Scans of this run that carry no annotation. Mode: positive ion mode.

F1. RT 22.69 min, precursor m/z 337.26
    165.132 = 25
    175.159 = 26
    184.862 = 37
    209.157 = 30
    260.999 = 26
    263.179 = 23
    274.979 = 55
    277.163 = 51
    278.032 = 36
    279.077 = 20
    281.151 = 40
    283.061 = 26
    291.154 = 88
    292.049 = 36
    293.293 = 80
    301.143 = 159
    302.181 = 29
    305.046 = 34
    309.133 = 62
    319.090 = 1000
    320.033 = 106
    330.002 = 22

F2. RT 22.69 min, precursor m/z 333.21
    227.285 = 48
    271.136 = 107
    274.213 = 39
    287.183 = 222
    289.274 = 80
    297.038 = 152
    301.269 = 65
    305.059 = 108
    315.102 = 1000

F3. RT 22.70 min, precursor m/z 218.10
    97.030 = 24
    102.141 = 35
    109.015 = 22
    125.972 = 293
    134.980 = 26
    135.880 = 131
    137.999 = 178
    139.987 = 31
    146.009 = 71
    147.994 = 30
    156.100 = 42
    156.836 = 41
    161.005 = 41
    162.155 = 125
    163.140 = 22
    167.994 = 482
    172.010 = 91
    175.085 = 68
    176.128 = 365
    176.955 = 175
    182.073 = 24
    186.028 = 427
    190.213 = 344
    190.915 = 24
    199.041 = 40
    199.960 = 1000
    201.004 = 100
    203.162 = 128

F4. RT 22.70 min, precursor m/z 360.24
    167.966 = 57
    200.147 = 66
    217.122 = 62
    229.090 = 58
    251.226 = 48
    256.195 = 37
    257.112 = 47
    260.293 = 45
    265.087 = 60
    271.937 = 52
    290.133 = 39
    296.292 = 49
    300.330 = 52
    301.016 = 48
    302.215 = 49
    314.178 = 112
    315.160 = 73
    316.210 = 111
    317.218 = 84
    323.186 = 47
    325.176 = 52
    327.984 = 37
    331.108 = 72
    331.934 = 65
    341.287 = 93
    342.145 = 1000
    343.171 = 342
    351.104 = 42

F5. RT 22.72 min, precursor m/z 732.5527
    367.320 = 293
    379.941 = 103
    384.998 = 127
    391.405 = 249
    410.070 = 215
    445.036 = 102
    513.165 = 253
    517.313 = 142
    536.285 = 103
    548.092 = 226
    557.719 = 175
    575.545 = 209
    591.919 = 76
    614.053 = 92
    624.373 = 112
    644.282 = 198
    650.562 = 116
    670.275 = 79
    673.312 = 289
    678.413 = 153
    681.914 = 319
    683.789 = 259
    686.312 = 229
    687.306 = 105
    696.930 = 343
    705.830 = 313
    713.984 = 1000
    714.897 = 96

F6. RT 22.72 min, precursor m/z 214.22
    128.035 = 52
    130.097 = 1000
    144.082 = 46
    154.105 = 45
    158.040 = 407
    168.044 = 103
    169.946 = 30
    172.085 = 100
    172.937 = 360
    182.235 = 29
    186.235 = 41
    186.932 = 46
    196.059 = 309
    199.125 = 55

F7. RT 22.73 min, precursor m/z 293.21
    137.176 = 26
    147.121 = 25
    148.129 = 22
    149.138 = 43
    165.059 = 49
    167.084 = 33
    176.973 = 22
    191.107 = 42
    205.121 = 21
    219.169 = 164
    229.275 = 30
    231.216 = 27
    233.085 = 99
    234.037 = 27
    237.013 = 68
    239.105 = 21
    244.892 = 26
    247.147 = 153
    248.084 = 48
    248.992 = 128
    250.236 = 34
    252.144 = 24
    257.153 = 117
    260.981 = 27
    265.113 = 95
    266.145 = 34
    275.118 = 1000
    276.011 = 200

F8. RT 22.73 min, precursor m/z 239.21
    121.140 = 32
    122.928 = 72
    151.114 = 36
    151.921 = 56
    155.024 = 31
    162.850 = 41
    164.969 = 47
    166.073 = 41
    169.036 = 69
    171.914 = 34
    176.934 = 48
    178.171 = 31
    178.972 = 112
    179.977 = 32
    181.104 = 82
    193.107 = 139
    194.067 = 58
    195.078 = 48
    196.134 = 75
    197.029 = 315
    203.147 = 76
    207.181 = 48
    209.039 = 46
    211.205 = 119
    220.955 = 1000
    222.099 = 105
    230.023 = 48
    231.113 = 53

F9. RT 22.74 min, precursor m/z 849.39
    301.349 = 455
    363.223 = 418
    375.353 = 383
    414.907 = 305
    474.997 = 418
    490.940 = 402
    552.455 = 267
    585.095 = 289
    681.299 = 143
    702.039 = 209
    721.141 = 369
    742.257 = 236
    769.086 = 354
    803.463 = 94
    804.863 = 176
    813.067 = 389
    831.228 = 1000

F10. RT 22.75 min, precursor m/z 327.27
    150.926 = 27
    171.173 = 31
    213.894 = 22
    215.200 = 27
    216.985 = 21
    226.104 = 65
    229.039 = 40
    239.094 = 21
    250.896 = 24
    259.009 = 32
    265.269 = 27
    269.238 = 23
    271.024 = 48
    274.297 = 23
    281.046 = 131
    282.197 = 40
    283.210 = 68
    284.188 = 37
    286.129 = 20
    291.290 = 111
    295.067 = 57
    299.083 = 65
    309.070 = 1000
    309.888 = 118
    310.870 = 20
    318.327 = 38

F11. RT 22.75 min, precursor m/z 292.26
    174.952 = 30
    176.120 = 21
    177.986 = 28
    178.976 = 20
    181.129 = 24
    192.198 = 25
    215.072 = 25
    219.168 = 1000
    221.215 = 20
    230.247 = 44
    231.071 = 27
    232.256 = 129
    233.183 = 49
    236.271 = 24
    246.212 = 71
    247.065 = 28
    249.913 = 26
    250.906 = 22
    256.193 = 106
    260.158 = 63
    274.111 = 475
    275.074 = 167
    276.293 = 25

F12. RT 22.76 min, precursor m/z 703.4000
    327.245 = 102
    349.171 = 119
    353.328 = 72
    362.984 = 71
    371.301 = 101
    447.367 = 110
    491.451 = 60
    523.184 = 244
    530.526 = 50
    537.172 = 133
    556.943 = 80
    567.196 = 106
    575.280 = 289
    591.625 = 47
    601.835 = 109
    616.284 = 159
    623.190 = 183
    626.128 = 45
    631.223 = 93
    640.112 = 124
    641.428 = 114
    656.888 = 360
    659.244 = 397
    665.610 = 45
    667.302 = 316
    671.359 = 155
    685.105 = 1000
    686.145 = 441

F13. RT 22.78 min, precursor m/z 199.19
    68.907 = 105
    71.904 = 73
    83.034 = 274
    83.931 = 142
    92.930 = 154
    94.007 = 60
    95.013 = 134
    97.040 = 164
    107.039 = 112
    107.975 = 104
    111.074 = 124
    112.025 = 75
    121.035 = 66
    122.128 = 137
    125.066 = 100
    126.089 = 116
    129.164 = 58
    135.026 = 53
    138.059 = 97
    139.072 = 86
    153.090 = 154
    154.080 = 67
    156.972 = 229
    163.103 = 140
    166.923 = 54
    171.007 = 179
    181.115 = 1000
    182.026 = 147

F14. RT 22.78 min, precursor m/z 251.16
    104.877 = 105
    108.941 = 39
    134.919 = 36
    148.979 = 332
    163.194 = 33
    166.147 = 36
    167.027 = 82
    173.188 = 69
    177.075 = 155
    178.035 = 37
    182.091 = 47
    189.172 = 54
    191.119 = 72
    192.195 = 38
    193.084 = 47
    194.987 = 138
    196.192 = 35
    205.171 = 122
    206.034 = 35
    207.174 = 89
    209.015 = 125
    215.003 = 102
    219.078 = 91
    220.219 = 37
    223.227 = 143
    233.029 = 1000
    234.035 = 124
    236.034 = 41

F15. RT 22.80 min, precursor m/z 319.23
    135.128 = 21
    199.150 = 24
    203.246 = 24
    205.094 = 22
    210.958 = 21
    228.908 = 21
    231.221 = 20
    241.127 = 27
    246.162 = 21
    247.088 = 25
    259.116 = 49
    260.065 = 22
    262.100 = 22
    265.145 = 21
    273.191 = 87
    274.157 = 27
    275.235 = 59
    277.191 = 22
    283.236 = 139
    287.158 = 39
    291.195 = 33
    301.132 = 1000
    302.087 = 46

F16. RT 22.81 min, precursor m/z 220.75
    93.936 = 63
    111.010 = 65
    118.871 = 85
    126.038 = 48
    134.093 = 66
    136.046 = 69
    149.091 = 81
    150.162 = 58
    150.983 = 73
    160.995 = 124
    162.122 = 138
    164.088 = 95
    165.095 = 81
    174.006 = 102
    175.009 = 189
    176.038 = 234
    176.953 = 303
    178.156 = 207
    179.085 = 191
    179.838 = 89
    183.855 = 51
    190.074 = 69
    192.083 = 223
    193.163 = 192
    202.045 = 958
    203.070 = 1000
    204.097 = 454
    205.013 = 82

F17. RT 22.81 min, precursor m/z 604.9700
    254.162 = 117
    263.741 = 106
    337.089 = 134
    387.031 = 67
    403.271 = 93
    434.424 = 80
    448.901 = 95
    456.549 = 130
    457.229 = 200
    459.298 = 271
    516.976 = 90
    522.371 = 228
    525.069 = 153
    525.766 = 82
    544.788 = 156
    545.295 = 146
    546.223 = 87
    551.218 = 188
    554.218 = 118
    559.561 = 156
    561.172 = 488
    562.231 = 360
    568.827 = 204
    573.597 = 86
    586.000 = 259
    586.667 = 964
    587.278 = 1000
    588.183 = 79

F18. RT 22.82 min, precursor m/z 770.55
    418.489 = 337
    463.496 = 347
    502.382 = 117
    509.290 = 112
    516.994 = 443
    518.161 = 383
    525.208 = 324
    608.837 = 300
    645.229 = 355
    664.417 = 79
    680.343 = 349
    698.500 = 57
    709.615 = 133
    724.206 = 454
    726.230 = 339
    751.403 = 416
    752.205 = 142
    753.279 = 1000

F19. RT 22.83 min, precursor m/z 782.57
    317.168 = 335
    331.167 = 59
    333.415 = 446
    358.417 = 90
    373.176 = 394
    386.346 = 303
    394.290 = 596
    396.041 = 206
    458.345 = 370
    548.500 = 37
    552.405 = 426
    614.917 = 51
    616.220 = 466
    618.126 = 310
    655.130 = 91
    658.111 = 225
    666.701 = 155
    677.908 = 265
    679.867 = 311
    696.076 = 885
    702.254 = 222
    726.739 = 389
    736.115 = 197
    738.025 = 468
    745.531 = 286
    746.927 = 430
    764.471 = 1000
    765.366 = 209

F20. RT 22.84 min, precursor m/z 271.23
    110.874 = 27
    124.990 = 31
    154.988 = 35
    157.126 = 42
    161.113 = 53
    163.115 = 27
    185.096 = 64
    186.983 = 41
    190.194 = 25
    197.048 = 69
    200.976 = 64
    207.202 = 36
    208.016 = 30
    209.247 = 112
    210.126 = 52
    211.211 = 94
    212.170 = 31
    225.252 = 108
    226.053 = 26
    228.136 = 96
    230.168 = 56
    235.186 = 109
    239.015 = 26
    241.164 = 66
    243.248 = 93
    253.046 = 1000
    253.990 = 131
    255.943 = 55

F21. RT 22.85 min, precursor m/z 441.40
    220.052 = 61
    224.943 = 81
    283.131 = 178
    294.978 = 73
    314.035 = 101
    335.257 = 93
    339.011 = 70
    341.240 = 116
    341.748 = 58
    361.333 = 75
    369.000 = 78
    370.210 = 60
    378.331 = 65
    383.055 = 224
    387.294 = 148
    395.062 = 204
    396.173 = 127
    397.269 = 301
    398.400 = 123
    400.811 = 70
    403.167 = 65
    405.281 = 455
    406.299 = 250
    411.257 = 151
    423.130 = 1000
    424.238 = 618
    431.759 = 136
    432.499 = 103

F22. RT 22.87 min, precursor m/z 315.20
    133.074 = 22
    146.985 = 38
    167.216 = 23
    177.205 = 24
    185.140 = 54
    191.058 = 28
    216.085 = 29
    231.094 = 32
    238.116 = 33
    239.146 = 26
    240.992 = 273
    243.240 = 28
    245.216 = 32
    253.226 = 42
    255.089 = 59
    256.315 = 84
    257.166 = 31
    259.174 = 36
    264.874 = 30
    269.063 = 198
    271.180 = 74
    272.000 = 24
    279.088 = 83
    283.227 = 56
    287.214 = 152
    294.905 = 50
    297.087 = 1000
    298.269 = 69

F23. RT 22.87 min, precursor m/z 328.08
    152.986 = 179
    153.981 = 107
    158.106 = 61
    161.064 = 82
    171.010 = 85
    172.042 = 58
    197.152 = 62
    214.940 = 321
    216.037 = 283
    229.182 = 220
    230.285 = 290
    233.123 = 219
    233.994 = 346
    240.213 = 82
    268.243 = 79
    269.087 = 60
    282.332 = 89
    284.282 = 79
    285.059 = 76
    290.228 = 72
    291.922 = 111
    296.331 = 53
    298.137 = 107
    300.155 = 72
    307.117 = 77
    309.049 = 360
    310.188 = 1000
    311.036 = 149

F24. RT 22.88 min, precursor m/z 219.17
    121.013 = 32
    159.065 = 21
    161.195 = 45
    163.077 = 25
    173.078 = 27
    175.063 = 48
    176.947 = 69
    189.036 = 29
    191.147 = 41
    201.119 = 185
    202.105 = 61
    203.096 = 1000

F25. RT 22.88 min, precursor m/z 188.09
    59.946 = 117
    83.868 = 71
    109.937 = 68
    111.030 = 122
    116.889 = 29
    119.070 = 46
    125.855 = 902
    127.949 = 172
    128.953 = 103
    134.031 = 27
    137.838 = 35
    140.156 = 62
    141.911 = 139
    144.182 = 88
    146.015 = 235
    148.138 = 39
    152.016 = 104
    156.055 = 116
    159.196 = 64
    160.074 = 105
    163.079 = 42
    169.890 = 1000
    170.999 = 90
    173.087 = 97

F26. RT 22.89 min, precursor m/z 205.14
    109.000 = 37
    121.151 = 86
    122.015 = 61
    123.112 = 115
    126.104 = 84
    127.085 = 193
    132.968 = 47
    134.113 = 48
    135.017 = 68
    145.139 = 81
    146.190 = 52
    146.955 = 53
    149.006 = 121
    158.981 = 170
    160.118 = 40
    161.108 = 95
    162.146 = 40
    163.023 = 274
    164.011 = 184
    169.023 = 284
    176.056 = 33
    177.054 = 411
    187.000 = 1000
    188.051 = 117
    189.123 = 87
    190.055 = 816
    196.110 = 175

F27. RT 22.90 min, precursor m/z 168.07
    82.900 = 21
    83.894 = 31
    93.996 = 43
    96.042 = 41
    98.032 = 114
    108.010 = 62
    108.989 = 97
    121.953 = 47
    123.111 = 49
    123.987 = 227
    125.051 = 57
    125.930 = 1000
    126.978 = 124
    135.998 = 38
    137.958 = 378
    140.025 = 176
    149.982 = 458
    151.041 = 113
    168.067 = 534

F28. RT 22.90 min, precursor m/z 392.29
    148.957 = 550
    149.967 = 432
    155.909 = 38
    166.942 = 43
    167.963 = 80
    241.145 = 37
    248.009 = 113
    261.171 = 55
    277.282 = 43
    279.247 = 43
    279.950 = 104
    286.270 = 65
    324.192 = 51
    332.226 = 64
    332.937 = 107
    334.242 = 60
    346.097 = 182
    347.026 = 316
    348.202 = 125
    349.008 = 80
    351.053 = 113
    356.049 = 204
    357.046 = 65
    365.222 = 56
    374.139 = 1000
    375.193 = 317
    377.206 = 79
    383.901 = 39

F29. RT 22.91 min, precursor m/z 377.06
    195.991 = 20
    205.059 = 26
    239.008 = 76
    248.979 = 33
    273.080 = 22
    276.205 = 21
    279.250 = 22
    290.361 = 38
    293.166 = 20
    302.106 = 30
    303.026 = 37
    316.284 = 31
    317.313 = 23
    320.367 = 29
    321.003 = 172
    330.147 = 59
    331.320 = 56
    332.125 = 85
    333.254 = 40
    335.261 = 23
    340.196 = 44
    341.212 = 60
    345.175 = 54
    348.226 = 24
    349.142 = 45
    358.130 = 321
    359.075 = 1000
    360.090 = 29

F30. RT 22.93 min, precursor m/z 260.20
    161.208 = 21
    178.081 = 23
    200.136 = 70
    204.150 = 1000
    214.122 = 74
    216.235 = 55
    216.991 = 44
    218.158 = 70
    219.110 = 25
    228.141 = 46
    232.173 = 66
    233.107 = 43
    242.026 = 320
    242.997 = 92
    245.001 = 38

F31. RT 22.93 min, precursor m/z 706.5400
    264.207 = 96
    276.825 = 275
    308.285 = 106
    320.127 = 75
    323.113 = 115
    328.197 = 91
    334.192 = 91
    398.162 = 154
    429.155 = 199
    438.955 = 141
    441.334 = 204
    513.205 = 106
    555.247 = 127
    579.240 = 186
    625.028 = 88
    626.058 = 552
    631.935 = 218
    644.856 = 325
    647.705 = 74
    649.226 = 159
    671.005 = 186
    675.122 = 231
    687.828 = 322
    688.352 = 1000
    689.000 = 154
    689.939 = 237
    691.256 = 138
    698.076 = 168

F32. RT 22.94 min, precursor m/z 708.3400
    328.203 = 95
    382.364 = 116
    396.296 = 450
    414.214 = 159
    474.115 = 265
    485.279 = 274
    521.841 = 185
    538.932 = 289
    547.451 = 106
    572.158 = 198
    575.333 = 416
    578.360 = 79
    610.003 = 232
    625.943 = 131
    628.073 = 165
    636.208 = 140
    645.680 = 250
    656.123 = 100
    659.032 = 175
    663.929 = 333
    670.263 = 201
    672.185 = 235
    673.073 = 206
    680.360 = 189
    689.980 = 1000
    690.533 = 71
    691.365 = 143
    699.570 = 250

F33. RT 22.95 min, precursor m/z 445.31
    230.903 = 72
    263.840 = 43
    267.231 = 70
    303.294 = 38
    317.138 = 67
    318.259 = 52
    319.040 = 61
    357.248 = 74
    365.372 = 120
    366.186 = 56
    366.848 = 56
    382.130 = 65
    385.409 = 77
    386.279 = 68
    389.156 = 72
    390.729 = 37
    391.261 = 54
    399.041 = 38
    400.134 = 39
    401.294 = 43
    403.242 = 97
    409.077 = 111
    417.195 = 57
    418.447 = 37
    427.124 = 1000
    428.095 = 314
    433.345 = 46
    436.072 = 51

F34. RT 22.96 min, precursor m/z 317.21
    149.108 = 27
    161.048 = 37
    176.027 = 27
    179.127 = 33
    185.196 = 39
    195.022 = 28
    203.125 = 47
    203.922 = 33
    211.223 = 49
    229.155 = 56
    231.096 = 28
    237.007 = 55
    239.069 = 51
    242.102 = 45
    243.152 = 56
    246.852 = 28
    253.199 = 113
    257.147 = 111
    262.965 = 43
    267.205 = 41
    271.235 = 170
    274.234 = 43
    275.248 = 47
    281.214 = 215
    289.173 = 53
    299.084 = 1000
    300.003 = 62
    300.976 = 42

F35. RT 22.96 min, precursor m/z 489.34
    224.174 = 25
    257.059 = 22
    259.133 = 23
    264.906 = 22
    269.249 = 31
    284.068 = 27
    331.162 = 40
    332.698 = 48
    343.054 = 25
    359.049 = 65
    361.082 = 26
    372.417 = 50
    376.992 = 30
    399.305 = 32
    408.982 = 26
    410.076 = 26
    427.324 = 48
    429.039 = 35
    431.360 = 37
    433.404 = 25
    443.934 = 53
    445.267 = 77
    452.993 = 113
    462.300 = 27
    467.660 = 43
    471.032 = 1000
    471.673 = 50
    472.317 = 108

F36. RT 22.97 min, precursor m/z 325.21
    179.111 = 32
    209.111 = 21
    236.239 = 24
    239.214 = 41
    247.028 = 50
    251.051 = 36
    259.081 = 21
    263.219 = 27
    268.099 = 118
    269.079 = 1000
    271.326 = 32
    279.265 = 44
    280.092 = 54
    280.990 = 47
    283.068 = 21
    288.806 = 47
    289.350 = 48
    297.172 = 31
    307.062 = 321
    308.226 = 80
    309.127 = 20

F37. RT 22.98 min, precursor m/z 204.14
    126.001 = 725
    138.078 = 104
    144.059 = 50
    144.926 = 35
    147.911 = 29
    161.953 = 64
    167.961 = 319
    176.123 = 88
    186.040 = 1000
    187.002 = 34
    189.086 = 726

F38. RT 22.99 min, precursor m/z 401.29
    184.958 = 60
    272.973 = 61
    302.281 = 69
    303.086 = 74
    321.175 = 187
    330.205 = 45
    341.078 = 54
    342.250 = 55
    343.012 = 55
    345.261 = 113
    346.251 = 47
    347.239 = 38
    351.181 = 44
    354.849 = 63
    355.351 = 57
    356.244 = 81
    357.338 = 38
    365.098 = 164
    371.140 = 39
    373.172 = 101
    383.145 = 1000
    384.162 = 139

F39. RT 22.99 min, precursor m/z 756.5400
    336.218 = 117
    359.237 = 531
    365.278 = 73
    471.249 = 71
    472.973 = 98
    502.469 = 283
    511.198 = 160
    534.957 = 179
    539.164 = 326
    552.471 = 95
    580.403 = 253
    629.044 = 181
    633.168 = 124
    636.221 = 575
    658.445 = 255
    674.812 = 366
    695.334 = 418
    696.704 = 236
    710.372 = 323
    712.268 = 1000
    713.172 = 263
    715.551 = 89
    721.415 = 467
    727.114 = 147
    734.648 = 590
    738.350 = 755
    739.210 = 921
    740.097 = 242

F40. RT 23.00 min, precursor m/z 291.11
    89.038 = 53
    106.906 = 29
    108.926 = 27
    133.004 = 76
    151.009 = 341
    179.154 = 41
    189.089 = 31
    191.093 = 35
    203.091 = 56
    207.037 = 45
    217.193 = 40
    222.263 = 34
    229.225 = 56
    231.293 = 30
    232.110 = 44
    233.086 = 38
    244.075 = 63
    245.156 = 138
    246.183 = 94
    248.204 = 81
    249.193 = 138
    255.157 = 52
    255.887 = 25
    263.282 = 110
    272.078 = 177
    273.094 = 1000
    274.128 = 48
    281.774 = 26

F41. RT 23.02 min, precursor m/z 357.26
    174.008 = 33
    231.988 = 31
    241.088 = 39
    245.303 = 94
    254.265 = 40
    254.996 = 59
    256.263 = 34
    257.242 = 36
    259.160 = 47
    268.135 = 42
    283.342 = 40
    294.304 = 46
    296.171 = 69
    297.245 = 98
    301.231 = 49
    311.329 = 201
    312.242 = 71
    314.338 = 120
    315.307 = 33
    321.093 = 146
    325.153 = 151
    329.183 = 118
    329.785 = 55
    330.364 = 57
    338.154 = 56
    339.198 = 1000
    340.213 = 316
    342.240 = 67

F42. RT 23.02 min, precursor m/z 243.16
    112.887 = 278
    168.841 = 1000
    172.101 = 26
    179.133 = 34
    186.994 = 62
    197.171 = 32
    198.234 = 24
    201.119 = 75
    202.054 = 37
    207.137 = 48
    211.173 = 88
    215.196 = 43
    225.045 = 378
    225.963 = 56

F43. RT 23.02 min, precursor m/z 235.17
    119.065 = 47
    135.154 = 38
    147.167 = 32
    149.018 = 31
    151.040 = 34
    160.096 = 31
    160.939 = 53
    163.193 = 33
    164.201 = 26
    175.015 = 68
    176.159 = 107
    177.169 = 92
    178.062 = 47
    179.104 = 976
    189.025 = 373
    190.192 = 68
    191.144 = 124
    192.111 = 52
    192.978 = 224
    193.862 = 61
    199.213 = 170
    202.963 = 71
    205.040 = 81
    207.075 = 184
    207.898 = 62
    215.271 = 46
    217.063 = 1000
    218.029 = 144

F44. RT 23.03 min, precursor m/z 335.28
    107.115 = 26
    133.036 = 100
    149.017 = 60
    177.118 = 62
    184.999 = 31
    195.052 = 449
    204.998 = 23
    208.152 = 36
    209.099 = 24
    222.814 = 29
    229.127 = 79
    235.149 = 38
    245.044 = 49
    247.180 = 25
    258.248 = 45
    259.149 = 29
    273.134 = 52
    275.179 = 52
    289.121 = 142
    291.015 = 28
    291.963 = 45
    293.046 = 54
    299.127 = 256
    303.194 = 31
    307.270 = 53
    317.104 = 1000
    318.234 = 199
    319.828 = 54

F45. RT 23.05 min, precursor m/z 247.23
    89.027 = 111
    106.915 = 636
    124.041 = 114
    135.087 = 48
    136.116 = 25
    136.904 = 33
    141.143 = 26
    162.846 = 68
    169.139 = 44
    171.119 = 48
    177.078 = 27
    186.180 = 32
    187.155 = 138
    188.093 = 59
    189.039 = 40
    191.020 = 91
    201.127 = 135
    202.126 = 77
    203.219 = 104
    204.044 = 34
    205.036 = 222
    206.048 = 35
    211.200 = 107
    214.811 = 87
    219.166 = 139
    220.098 = 33
    229.055 = 1000
    229.996 = 109

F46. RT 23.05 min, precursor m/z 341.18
    229.046 = 109
    285.065 = 1000
    285.827 = 31
    295.220 = 23
    323.130 = 104

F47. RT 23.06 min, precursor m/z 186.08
    80.091 = 21
    108.973 = 31
    125.961 = 238
    126.878 = 41
    130.133 = 89
    137.999 = 126
    139.866 = 100
    142.038 = 80
    143.953 = 434
    155.896 = 39
    158.120 = 28
    167.996 = 1000
    168.943 = 41

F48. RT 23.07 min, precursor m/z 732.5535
    362.971 = 325
    367.089 = 347
    369.419 = 265
    382.317 = 265
    387.034 = 232
    421.367 = 236
    474.114 = 213
    484.929 = 346
    496.979 = 264
    509.171 = 241
    531.897 = 301
    543.254 = 256
    564.038 = 181
    582.530 = 158
    584.933 = 1000
    586.842 = 273
    590.247 = 805
    605.278 = 160
    635.238 = 251
    653.161 = 283
    688.573 = 341
    696.308 = 245
    697.169 = 184
    714.064 = 711
    714.786 = 247
    715.560 = 294
    719.124 = 183
    723.915 = 364

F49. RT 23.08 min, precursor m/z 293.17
    123.151 = 67
    127.099 = 74
    148.995 = 779
    166.928 = 284
    191.210 = 76
    199.073 = 39
    207.050 = 42
    218.048 = 50
    219.128 = 401
    220.131 = 264
    220.961 = 51
    223.111 = 39
    229.194 = 45
    231.004 = 97
    233.084 = 58
    237.104 = 134
    239.087 = 41
    242.983 = 47
    246.143 = 51
    247.137 = 140
    250.084 = 45
    251.149 = 45
    257.146 = 165
    261.136 = 93
    265.178 = 129
    272.867 = 44
    275.138 = 1000
    275.971 = 191

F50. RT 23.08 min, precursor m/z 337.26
    167.975 = 31
    174.028 = 28
    174.911 = 59
    189.115 = 63
    195.031 = 52
    234.198 = 33
    246.013 = 30
    248.220 = 44
    249.037 = 57
    253.126 = 30
    259.310 = 28
    263.123 = 65
    264.170 = 70
    273.120 = 107
    277.225 = 74
    283.242 = 41
    291.295 = 165
    292.002 = 125
    293.165 = 63
    294.157 = 84
    295.052 = 79
    296.247 = 31
    301.034 = 158
    305.738 = 39
    309.165 = 140
    319.081 = 1000
    320.069 = 192
    323.283 = 35

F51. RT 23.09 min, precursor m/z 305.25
    143.125 = 33
    145.081 = 36
    151.138 = 30
    189.094 = 43
    191.089 = 39
    199.105 = 142
    204.924 = 58
    215.016 = 46
    219.177 = 43
    220.967 = 46
    227.195 = 86
    233.160 = 58
    245.195 = 110
    246.248 = 56
    247.140 = 113
    255.165 = 65
    259.166 = 228
    260.098 = 40
    260.911 = 107
    262.098 = 58
    263.081 = 39
    269.161 = 281
    273.131 = 89
    274.114 = 36
    277.076 = 105
    285.907 = 33
    287.135 = 1000
    288.009 = 151

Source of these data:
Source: Ircinia campana
Acquired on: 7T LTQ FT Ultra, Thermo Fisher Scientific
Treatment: inhalant reef water
Setting: near-shore hard bottom reef
Material: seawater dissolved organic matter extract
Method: reverse phase LC, positive ESI, FT-ICR
Title: MetaboLights MTBLS281 - GNPS Sponge exhalent seawater contains a unique chemical profile of dissolved organic matter
MassIVE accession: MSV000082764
